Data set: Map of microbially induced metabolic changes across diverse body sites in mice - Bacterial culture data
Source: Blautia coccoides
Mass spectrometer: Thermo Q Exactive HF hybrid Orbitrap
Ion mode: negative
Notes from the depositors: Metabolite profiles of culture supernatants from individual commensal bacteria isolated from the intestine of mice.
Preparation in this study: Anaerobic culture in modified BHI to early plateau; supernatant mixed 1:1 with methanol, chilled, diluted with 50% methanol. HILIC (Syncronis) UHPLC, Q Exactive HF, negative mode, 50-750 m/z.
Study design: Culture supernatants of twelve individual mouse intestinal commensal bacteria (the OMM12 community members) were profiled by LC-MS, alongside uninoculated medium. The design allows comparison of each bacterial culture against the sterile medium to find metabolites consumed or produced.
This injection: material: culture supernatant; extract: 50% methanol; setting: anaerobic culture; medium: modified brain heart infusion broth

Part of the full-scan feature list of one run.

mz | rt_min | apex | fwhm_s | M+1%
297.021 | 8.61 | 1.4e4 | 3 | -
401.213 | 8.61 | 1.2e4 | 5 | -
406.218 | 8.62 | 9.3e4 | 3 | 14
386.239 | 8.62 | 8.9e4 | 3 | 19
161.045 | 8.62 | 8.4e4 | 4 | -
359.192 | 8.62 | 5.9e4 | 3 | -
154.061 | 8.62 | 5.4e4 | 4 | -
162.838 | 8.62 | 5.4e4 | 4 | -
462.182 | 8.62 | 4.8e4 | 2 | -
306.093 | 8.62 | 4.1e4 | 4 | -
258.181 | 8.62 | 3.2e4 | 2 | -
170.870 | 8.62 | 3.2e4 | 5 | -
207.050 | 8.62 | 3.1e4 | 5 | -
133.050 | 8.62 | 2.8e4 | 5 | -
168.066 | 8.62 | 2.6e4 | 4 | -
270.156 | 8.62 | 2.6e4 | 3 | -
340.161 | 8.62 | 2.5e4 | 4 | -
291.027 | 8.62 | 2.5e4 | 2 | -
402.234 | 8.62 | 2.1e4 | 3 | -
172.867 | 8.62 | 2.0e4 | 4 | -
444.171 | 8.62 | 2.0e4 | 3 | -
500.282 | 8.62 | 1.9e4 | 3 | -
181.071 | 8.62 | 1.9e4 | 4 | -
180.899 | 8.62 | 1.8e4 | 4 | -
147.066 | 8.62 | 1.7e4 | 6 | -
473.271 | 8.62 | 1.6e4 | 3 | -
429.245 | 8.62 | 1.4e4 | 2 | -
412.255 | 8.62 | 1.3e4 | 4 | -
536.268 | 8.62 | 1.3e4 | 3 | -
458.260 | 8.62 | 1.2e4 | 6 | -
274.176 | 8.62 | 1.2e4 | 2 | -
341.047 | 8.62 | 1.2e4 | 3 | -
102.956 | 8.62 | 1.2e4 | 2 | -
359.203 | 8.62 | 1.1e4 | 4 | -
373.207 | 8.64 | 6.2e4 | 4 | -
317.145 | 8.64 | 4.7e4 | 3 | -
100.926 | 8.64 | 3.8e4 | 19 | -
224.067 | 8.64 | 3.1e4 | 2 | -
389.130 | 8.64 | 2.3e4 | 3 | -
171.040 | 8.64 | 2.2e4 | 3 | -
